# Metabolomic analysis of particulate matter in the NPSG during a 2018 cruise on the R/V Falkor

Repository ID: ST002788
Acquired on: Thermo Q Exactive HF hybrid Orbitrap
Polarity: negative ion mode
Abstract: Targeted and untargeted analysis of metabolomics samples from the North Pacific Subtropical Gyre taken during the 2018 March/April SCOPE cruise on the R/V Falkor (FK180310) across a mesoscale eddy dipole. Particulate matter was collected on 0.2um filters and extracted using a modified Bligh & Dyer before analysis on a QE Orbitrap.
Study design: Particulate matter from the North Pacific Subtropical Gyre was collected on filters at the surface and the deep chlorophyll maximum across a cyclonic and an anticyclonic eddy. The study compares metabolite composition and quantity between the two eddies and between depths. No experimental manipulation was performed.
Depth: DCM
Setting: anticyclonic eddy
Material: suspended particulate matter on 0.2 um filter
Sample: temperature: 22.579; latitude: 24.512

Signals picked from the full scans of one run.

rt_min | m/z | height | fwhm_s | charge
7.71 | 249.098 | 1.5e5 | 9 | -
7.71 | 213.073 | 1.3e5 | 15 | -
7.71 | 348.870 | 1.2e5 | 12 | -
7.71 | 171.138 | 1.0e5 | 19 | -
7.73 | 119.034 | 1.7e5 | 23 | -
7.73 | 200.823 | 1.6e5 | 32 | -
7.73 | 140.965 | 1.2e5 | 18 | -
7.74 | 60.957 | 2.4e5 | 16 | -
7.74 | 60.974 | 1.3e5 | 16 | -
7.76 | 130.040 | 5.0e5 | 6 | -
7.76 | 105.045 | 4.3e5 | 12 | -
7.76 | 118.040 | 3.3e5 | 13 | -
7.76 | 76.990 | 2.9e5 | 71 | -
7.76 | 115.075 | 2.8e5 | 50 | -
7.76 | 163.062 | 2.0e5 | 23 | -
7.76 | 346.872 | 1.6e5 | 10 | -
7.76 | 172.062 | 1.4e5 | 4 | -
7.76 | 155.070 | 1.4e5 | 15 | -
7.77 | 222.765 | 5.5e5 | 29 | -
7.77 | 61.009 | 1.7e5 | 33 | -
7.77 | 101.023 | 1.3e5 | 41 | -
7.77 | 317.161 | 1.2e5 | 38 | -
7.79 | 114.935 | 3.9e5 | 47 | -
7.79 | 61.027 | 2.5e5 | 17 | -
7.79 | 253.093 | 1.4e5 | 12 | -
7.79 | 60.974 | 1.3e5 | 28 | -
7.79 | 257.104 | 8.6e4 | 9 | -
7.80 | 255.736 | 1.6e5 | 11 | -
7.80 | 263.114 | 1.2e5 | 6 | -
7.80 | 218.896 | 1.2e5 | 12 | -
7.80 | 100.052 | 1.0e5 | 9 | -
7.83 | 261.730 | 1.8e5 | 12 | -
7.83 | 275.114 | 1.3e5 | 19 | -
7.83 | 305.125 | 1.0e5 | 14 | -
7.85 | 160.842 | 5.7e5 | 38 | -
7.85 | 257.734 | 4.0e5 | 13 | -
7.85 | 259.732 | 3.9e5 | 12 | -
7.88 | 60.957 | 2.3e5 | 9 | -
7.90 | 178.815 | 4.9e5 | 20 | -
7.90 | 180.812 | 2.7e5 | 16 | -
7.90 | 61.010 | 1.6e5 | 25 | -
7.90 | 211.786 | 1.1e5 | 20 | -
7.90 | 108.019 | 9.8e4 | 13 | -
7.91 | 215.781 | 2.8e5 | 6 | -
7.91 | 213.784 | 2.6e5 | 14 | -
7.93 | 176.817 | 3.8e5 | 15 | -
7.93 | 134.894 | 3.4e5 | 27 | -
7.93 | 158.844 | 2.5e5 | 27 | -
7.93 | 128.034 | 1.2e5 | 16 | -
7.93 | 256.236 | 1.0e5 | 9 | -
7.93 | 157.015 | 8.2e4 | 9 | -
7.94 | 201.858 | 1.4e5 | 16 | -
7.94 | 136.891 | 1.2e5 | 23 | -
7.94 | 165.019 | 9.2e4 | 33 | -
7.96 | 356.858 | 1.9e5 | 19 | -
7.96 | 321.156 | 9.1e4 | 12 | -
7.97 | 111.019 | 1.5e5 | 6 | -
7.97 | 84.008 | 1.2e5 | 28 | -
7.99 | 221.896 | 1.9e5 | 48 | -
7.99 | 156.872 | 1.5e5 | 22 | -
7.99 | 271.119 | 1.2e5 | 26 | -
7.99 | 103.039 | 1.0e5 | 36 | -
7.99 | 199.097 | 8.0e4 | 8 | -
8.00 | 60.870 | 3.5e5 | 6 | -
8.00 | 374.869 | 3.1e5 | 18 | -
8.00 | 358.856 | 2.2e5 | 14 | -
8.00 | 61.027 | 1.7e5 | 7 | -
8.00 | 237.124 | 1.3e5 | 58 | -
8.00 | 273.098 | 1.1e5 | 6 | -
8.00 | 255.882 | 1.0e5 | 6 | -
8.00 | 64.000 | 1.0e5 | 7 | -
8.03 | 95.024 | 1.4e5 | 14 | -
8.03 | 100.039 | 9.2e4 | 15 | -
8.05 | 99.019 | 6.6e4 | 10 | -
8.06 | 167.836 | 3.5e5 | 25 | -
8.06 | 376.867 | 3.4e5 | 20 | 1
8.06 | 131.035 | 3.3e5 | 7 | -
8.06 | 61.027 | 1.9e5 | 19 | -
8.06 | 90.009 | 1.6e5 | 6 | -
8.06 | 186.078 | 1.5e5 | 23 | -
8.06 | 121.040 | 1.3e5 | 5 | -
8.06 | 175.871 | 8.5e4 | 15 | -
8.06 | 101.034 | 7.8e4 | 32 | -
8.06 | 357.859 | 6.8e4 | 10 | -
8.06 | 124.998 | 5.7e4 | 6 | -
8.08 | 171.831 | 2.0e5 | 27 | -
8.08 | 375.870 | 1.3e5 | 16 | -
8.08 | 209.934 | 9.9e4 | 25 | -
8.08 | 229.048 | 8.5e4 | 8 | -
8.08 | 296.891 | 7.0e4 | 6 | -
8.08 | 138.859 | 6.0e4 | 44 | -
8.09 | 169.833 | 3.9e5 | 35 | -
8.09 | 61.017 | 2.1e5 | 10 | -
8.09 | 173.828 | 8.3e4 | 10 | -
8.11 | 175.839 | 4.1e5 | 19 | -
8.11 | 219.790 | 2.7e5 | 18 | -
8.11 | 193.071 | 1.3e5 | 17 | -
8.11 | 273.098 | 1.1e5 | 22 | -
8.11 | 218.896 | 9.9e4 | 7 | -
8.11 | 305.125 | 7.3e4 | 51 | -
8.12 | 61.017 | 5.5e5 | 6 | -
8.12 | 60.957 | 1.4e5 | 27 | -
8.12 | 60.016 | 1.2e5 | 12 | -
8.12 | 231.124 | 6.9e4 | 7 | -
8.14 | 293.176 | 7.0e4 | 35 | -
8.14 | 117.055 | 5.2e4 | 13 | -
8.17 | 130.040 | 4.5e5 | 5 | -
8.17 | 131.035 | 4.1e5 | 4 | -
8.17 | 118.040 | 4.0e5 | 4 | -
8.17 | 157.051 | 3.2e5 | 10 | -
8.17 | 93.008 | 2.1e5 | 5 | -
8.17 | 177.837 | 2.0e5 | 20 | -
8.17 | 162.066 | 1.6e5 | 11 | -
8.17 | 198.078 | 1.5e5 | 14 | -
8.17 | 177.869 | 1.4e5 | 31 | -
8.17 | 74.961 | 1.4e5 | 31 | -
8.17 | 288.909 | 1.4e5 | 25 | -
8.17 | 172.957 | 1.3e5 | 36 | -
8.17 | 172.062 | 1.3e5 | 4 | -
8.17 | 224.812 | 1.2e5 | 21 | -
8.17 | 146.071 | 1.1e5 | 19 | -
8.17 | 216.089 | 9.2e4 | 7 | -
8.17 | 257.939 | 6.9e4 | 5 | -
8.17 | 315.905 | 6.7e4 | 14 | -
8.17 | 212.948 | 6.7e4 | 15 | -
8.17 | 127.075 | 6.4e4 | 7 | -
8.18 | 178.833 | 4.9e5 | 22 | -
8.18 | 136.877 | 3.8e5 | 43 | -
8.18 | 136.862 | 3.6e5 | 48 | -
8.18 | 210.931 | 3.2e5 | 29 | -
8.18 | 286.912 | 3.0e5 | 25 | -
8.18 | 157.086 | 6.8e4 | 15 | -
8.18 | 335.172 | 6.7e4 | 38 | -
8.18 | 440.873 | 6.1e4 | 12 | -
8.18 | 232.797 | 5.1e4 | 6 | -
8.20 | 155.001 | 4.0e5 | 56 | -
8.21 | 212.940 | 2.1e5 | 14 | -
8.21 | 206.075 | 9.7e4 | 20 | -
8.21 | 256.236 | 9.1e4 | 8 | -
8.21 | 156.911 | 8.1e4 | 37 | -
8.21 | 61.004 | 7.3e4 | 5 | -
8.21 | 96.953 | 4.8e4 | 10 | -
8.23 | 313.909 | 2.2e5 | 26 | -
8.23 | 232.925 | 2.1e5 | 39 | -
8.23 | 336.899 | 2.1e5 | 24 | -
8.23 | 214.937 | 1.7e5 | 14 | -
8.23 | 189.040 | 1.1e5 | 13 | -
8.23 | 247.082 | 6.9e4 | 35 | -
8.23 | 203.056 | 6.7e4 | 23 | -
8.24 | 314.906 | 3.2e5 | 29 | -
8.24 | 331.919 | 1.8e5 | 34 | -
8.24 | 138.066 | 1.0e5 | 26 | -
8.24 | 217.072 | 9.1e4 | 13 | -
8.24 | 152.046 | 7.3e4 | 8 | -
8.26 | 138.874 | 4.1e5 | 39 | -
8.26 | 226.809 | 8.3e4 | 6 | -
8.26 | 154.946 | 8.3e4 | 9 | -
8.29 | 259.921 | 9.1e4 | 24 | -
8.29 | 263.018 | 6.5e4 | 22 | -
8.29 | 190.877 | 5.6e4 | 14 | -
8.29 | 261.134 | 4.7e4 | 6 | -
8.30 | 108.936 | 9.5e4 | 55 | -
8.30 | 287.114 | 6.0e4 | 31 | -
8.32 | 311.912 | 1.9e5 | 23 | -
8.32 | 333.156 | 1.0e5 | 29 | -
8.32 | 275.150 | 5.8e4 | 21 | -
8.34 | 60.983 | 5.1e5 | 17 | -
8.34 | 258.921 | 3.8e5 | 41 | -
8.34 | 329.923 | 1.7e5 | 35 | -
8.34 | 257.925 | 9.7e4 | 37 | -
8.34 | 93.960 | 9.1e4 | 33 | -
8.34 | 199.954 | 8.6e4 | 7 | -
8.34 | 321.156 | 5.6e4 | 20 | -
8.34 | 229.072 | 4.9e4 | 7 | -
8.35 | 168.916 | 9.8e4 | 38 | -
8.35 | 190.816 | 7.6e4 | 21 | -
8.35 | 196.025 | 6.6e4 | 15 | -
8.35 | 249.098 | 5.4e4 | 5 | -
8.37 | 140.872 | 1.4e5 | 41 | -
8.37 | 111.055 | 1.0e5 | 15 | -
8.37 | 335.902 | 7.3e4 | 7 | -
8.37 | 216.089 | 6.2e4 | 11 | -
8.38 | 252.942 | 2.1e5 | 36 | -
8.38 | 127.050 | 8.4e4 | 19 | -
8.38 | 171.138 | 6.9e4 | 32 | -
8.38 | 231.124 | 5.7e4 | 4 | -
8.38 | 196.801 | 5.5e4 | 22 | -
8.38 | 434.894 | 5.5e4 | 8 | -
8.38 | 130.956 | 5.0e4 | 6 | -
8.40 | 332.916 | 3.0e5 | 38 | -
8.40 | 94.956 | 2.6e5 | 55 | -
8.40 | 187.097 | 2.5e5 | 30 | -
8.40 | 61.017 | 2.3e5 | 6 | -
8.40 | 186.882 | 9.9e4 | 40 | -
8.40 | 241.108 | 7.0e4 | 7 | -
8.40 | 260.918 | 6.5e4 | 23 | -
8.40 | 60.974 | 6.5e4 | 16 | -
8.40 | 199.097 | 5.8e4 | 15 | -
8.40 | 100.039 | 5.5e4 | 15 | -
8.40 | 154.947 | 5.0e4 | 24 | -
8.41 | 92.959 | 5.4e5 | 57 | -
8.41 | 60.967 | 4.4e5 | 7 | -
8.41 | 118.040 | 1.8e5 | 14 | -
8.41 | 276.932 | 1.6e5 | 28 | -
8.41 | 246.057 | 1.4e5 | 75 | -
8.41 | 170.913 | 8.0e4 | 29 | -
8.41 | 251.945 | 6.2e4 | 27 | -
8.41 | 221.067 | 5.6e4 | 35 | -
8.43 | 131.036 | 3.5e5 | 7 | -
8.43 | 130.040 | 2.7e5 | 11 | -
8.43 | 120.056 | 2.6e5 | 11 | -
8.43 | 148.051 | 2.6e5 | 4 | -
8.43 | 133.051 | 2.4e5 | 4 | -
8.43 | 157.051 | 2.4e5 | 8 | -
8.43 | 122.035 | 2.1e5 | 5 | -
8.43 | 147.067 | 1.8e5 | 8 | -
8.43 | 90.009 | 1.7e5 | 8 | -
8.43 | 110.035 | 1.4e5 | 16 | -
8.43 | 95.024 | 1.4e5 | 19 | -
8.43 | 160.051 | 7.0e4 | 20 | -
8.43 | 291.109 | 5.2e4 | 39 | -
8.43 | 133.040 | 5.2e4 | 18 | -
8.44 | 61.017 | 3.6e5 | 9 | -
8.44 | 65.997 | 1.7e5 | 3 | -
8.44 | 111.019 | 8.4e4 | 24 | -
8.44 | 108.019 | 8.0e4 | 19 | -
8.44 | 146.035 | 7.1e4 | 17 | -
8.44 | 184.062 | 6.6e4 | 9 | -
8.44 | 100.003 | 5.7e4 | 26 | -
8.46 | 333.916 | 7.2e4 | 11 | -
8.47 | 136.880 | 1.2e5 | 63 | -
8.47 | 159.905 | 1.1e5 | 59 | -
8.47 | 188.879 | 9.6e4 | 37 | -
8.47 | 234.931 | 8.9e4 | 33 | -
8.47 | 60.016 | 7.2e4 | 20 | -
8.47 | 196.025 | 5.8e4 | 25 | -
8.47 | 188.819 | 5.6e4 | 29 | -
8.47 | 317.125 | 5.0e4 | 8 | -
8.49 | 172.062 | 1.1e5 | 16 | -
8.49 | 198.078 | 1.0e5 | 18 | -
8.49 | 191.056 | 1.0e5 | 49 | -
8.49 | 213.089 | 6.5e4 | 5 | -
8.49 | 249.098 | 5.3e4 | 5 | -
8.49 | 219.124 | 4.7e4 | 7 | -
8.49 | 170.833 | 4.5e4 | 9 | -
8.50 | 60.870 | 2.1e5 | 9 | -
8.50 | 114.019 | 8.0e4 | 25 | -
8.50 | 206.846 | 7.5e4 | 36 | -
8.50 | 225.089 | 6.6e4 | 14 | -
8.50 | 127.075 | 5.9e4 | 34 | -
8.50 | 253.942 | 5.7e4 | 8 | -
8.52 | 198.954 | 5.4e5 | 54 | -
8.52 | 66.009 | 1.7e5 | 19 | -
8.52 | 164.046 | 6.0e4 | 18 | -
8.52 | 185.154 | 5.5e4 | 20 | -
8.52 | 108.056 | 5.3e4 | 12 | -
8.52 | 345.156 | 4.9e4 | 24 | -
8.52 | 226.809 | 4.9e4 | 8 | -
8.52 | 63.999 | 4.7e4 | 10 | -
8.52 | 104.024 | 4.3e4 | 7 | -
8.52 | 303.109 | 3.9e4 | 7 | -
8.53 | 200.951 | 4.9e4 | 32 | -
8.53 | 245.139 | 4.2e4 | 21 | -
8.55 | 303.145 | 7.2e4 | 26 | -
8.55 | 259.083 | 6.3e4 | 23 | -
8.55 | 177.040 | 6.2e4 | 26 | -
8.55 | 60.974 | 5.8e4 | 16 | -
8.55 | 74.024 | 5.1e4 | 15 | -
8.55 | 165.019 | 4.1e4 | 24 | -
8.55 | 255.088 | 3.3e4 | 9 | -
8.57 | 307.140 | 1.3e5 | 57 | -
8.57 | 289.070 | 5.2e4 | 18 | -
8.57 | 61.009 | 4.9e4 | 18 | -
8.57 | 331.177 | 4.4e4 | 13 | -
8.58 | 199.954 | 9.0e4 | 24 | -
8.58 | 261.098 | 6.9e4 | 51 | -
8.60 | 60.983 | 3.3e5 | 4 | -
8.61 | 197.958 | 1.5e5 | 51 | -
8.61 | 197.808 | 1.1e5 | 9 | -
8.61 | 195.810 | 5.7e4 | 5 | -
8.61 | 196.064 | 4.8e4 | 38 | -
8.63 | 217.048 | 2.6e5 | 18 | -
8.63 | 202.073 | 6.8e4 | 16 | -
8.63 | 243.087 | 5.6e4 | 24 | -
8.63 | 158.908 | 5.5e4 | 30 | -
8.63 | 104.024 | 4.2e4 | 11 | -
8.63 | 391.198 | 4.2e4 | 14 | -
8.63 | 363.167 | 4.1e4 | 8 | -
8.63 | 299.114 | 3.1e4 | 7 | -
8.64 | 65.013 | 3.0e5 | 6 | -
8.64 | 121.051 | 2.1e5 | 13 | -
8.64 | 68.013 | 1.8e5 | 5 | -
8.64 | 69.008 | 1.2e5 | 16 | -
8.64 | 108.019 | 1.1e5 | 4 | -
8.64 | 254.939 | 9.9e4 | 32 | -
8.64 | 99.019 | 8.1e4 | 11 | -
8.64 | 172.028 | 7.2e4 | 13 | -
8.64 | 121.040 | 6.8e4 | 19 | -
8.64 | 194.803 | 6.8e4 | 37 | -
8.64 | 158.046 | 5.9e4 | 10 | -
8.64 | 120.019 | 4.4e4 | 16 | -
8.64 | 190.073 | 4.2e4 | 11 | -
8.64 | 214.859 | 3.8e4 | 6 | -
8.64 | 216.089 | 3.5e4 | 11 | -
8.66 | 219.045 | 8.6e4 | 18 | -
8.66 | 119.024 | 6.4e4 | 26 | -
8.66 | 213.089 | 4.9e4 | 10 | -
8.66 | 133.059 | 3.8e4 | 6 | -
8.67 | 60.983 | 2.9e5 | 6 | -
8.67 | 181.071 | 5.9e4 | 18 | -
8.67 | 99.969 | 3.8e4 | 13 | -
8.67 | 190.877 | 3.2e4 | 6 | -
8.69 | 60.967 | 1.6e5 | 7 | -
8.69 | 229.072 | 3.9e4 | 28 | -
8.69 | 125.060 | 3.2e4 | 10 | -
8.69 | 143.034 | 2.9e4 | 31 | -
8.70 | 114.935 | 2.0e5 | 39 | -
8.70 | 257.140 | 2.7e4 | 4 | -
8.72 | 131.035 | 1.6e5 | 6 | -
8.72 | 115.920 | 3.6e4 | 8 | -
8.72 | 208.843 | 3.4e4 | 15 | -
8.73 | 169.098 | 2.9e4 | 6 | -
8.73 | 605.541 | 2.7e4 | 7 | -
8.75 | 96.921 | 2.1e5 | 75 | -
8.75 | 111.044 | 3.8e4 | 9 | -
8.75 | 103.998 | 3.2e4 | 8 | -
8.76 | 60.983 | 2.5e5 | 6 | -
8.76 | 136.051 | 1.6e5 | 6 | -
8.76 | 363.166 | 3.2e4 | 14 | -
8.78 | 61.002 | 1.3e5 | 6 | -
8.80 | 248.054 | 5.8e4 | 25 | -
8.81 | 87.971 | 2.7e5 | 13 | -
8.81 | 253.942 | 4.5e4 | 23 | -
8.83 | 61.001 | 1.9e5 | 25 | -
8.83 | 227.326 | 9.6e4 | 6 | -
8.83 | 241.108 | 4.1e4 | 11 | -
8.83 | 199.097 | 4.0e4 | 19 | -
8.83 | 128.864 | 3.9e4 | 17 | -
8.87 | 263.114 | 1.5e5 | 31 | -
8.87 | 130.956 | 5.0e4 | 27 | -
8.89 | 231.051 | 2.7e4 | 11 | -
8.90 | 61.027 | 5.1e4 | 16 | -
8.90 | 81.045 | 3.1e4 | 14 | -
8.90 | 259.082 | 2.8e4 | 13 | -
8.90 | 107.037 | 2.7e4 | 7 | -
8.90 | 227.092 | 2.3e4 | 6 | -
8.92 | 82.040 | 4.5e4 | 16 | -
8.93 | 696.666 | 4.3e4 | 6 | -
8.93 | 264.117 | 2.5e4 | 10 | -
8.93 | 315.145 | 2.0e4 | 5 | -
8.95 | 163.062 | 9.8e4 | 10 | -
8.95 | 119.034 | 4.6e4 | 6 | -
8.95 | 133.040 | 3.6e4 | 18 | -
8.95 | 89.013 | 3.4e4 | 17 | -
8.95 | 119.024 | 3.1e4 | 18 | -
8.95 | 311.169 | 3.0e4 | 13 | -
8.95 | 164.046 | 2.8e4 | 6 | -
8.95 | 213.089 | 2.7e4 | 6 | -
8.97 | 92.024 | 1.9e5 | 10 | -
8.97 | 131.035 | 1.7e5 | 19 | -
8.97 | 157.051 | 1.4e5 | 9 | -
8.97 | 95.024 | 8.7e4 | 6 | -
8.97 | 172.028 | 5.0e4 | 15 | -
8.97 | 149.046 | 4.6e4 | 16 | -
8.97 | 138.066 | 4.2e4 | 14 | -
8.97 | 96.008 | 4.2e4 | 15 | -
8.97 | 80.024 | 3.2e4 | 20 | -
8.97 | 183.067 | 3.1e4 | 13 | -
8.97 | 97.039 | 2.6e4 | 7 | -
8.98 | 60.983 | 1.5e5 | 12 | -
8.98 | 167.057 | 3.6e4 | 22 | -
9.00 | 74.939 | 3.6e5 | 14 | -
9.00 | 61.017 | 3.1e4 | 6 | -
9.00 | 438.485 | 2.7e4 | 9 | -
9.00 | 167.012 | 2.4e4 | 14 | -
9.01 | 85.998 | 2.3e4 | 7 | -
9.01 | 257.939 | 2.2e4 | 14 | -
9.03 | 125.899 | 7.1e4 | 34 | -
9.03 | 184.062 | 3.5e4 | 15 | -
9.03 | 496.994 | 3.4e4 | 22 | -
9.03 | 160.062 | 3.4e4 | 16 | -
9.03 | 132.953 | 2.1e4 | 9 | -
9.04 | 162.838 | 2.4e5 | 4 | -
9.04 | 160.841 | 2.3e5 | 4 | -
9.04 | 197.807 | 1.9e5 | 6 | -
9.04 | 123.901 | 1.7e5 | 37 | -
9.04 | 195.811 | 1.7e5 | 6 | -
9.04 | 178.949 | 4.0e4 | 26 | -
9.04 | 216.089 | 3.7e4 | 5 | -
9.04 | 146.035 | 3.0e4 | 9 | -
9.04 | 160.051 | 2.4e4 | 6 | -
9.04 | 210.078 | 2.4e4 | 6 | -
9.04 | 215.010 | 2.3e4 | 7 | -
9.06 | 154.017 | 1.2e5 | 22 | -
9.06 | 245.043 | 3.3e4 | 12 | -
9.06 | 127.896 | 3.2e4 | 21 | -
9.06 | 487.495 | 3.1e4 | 26 | -
9.06 | 199.061 | 2.3e4 | 20 | -
9.06 | 331.140 | 2.1e4 | 10 | -
9.06 | 301.129 | 2.0e4 | 7 | -
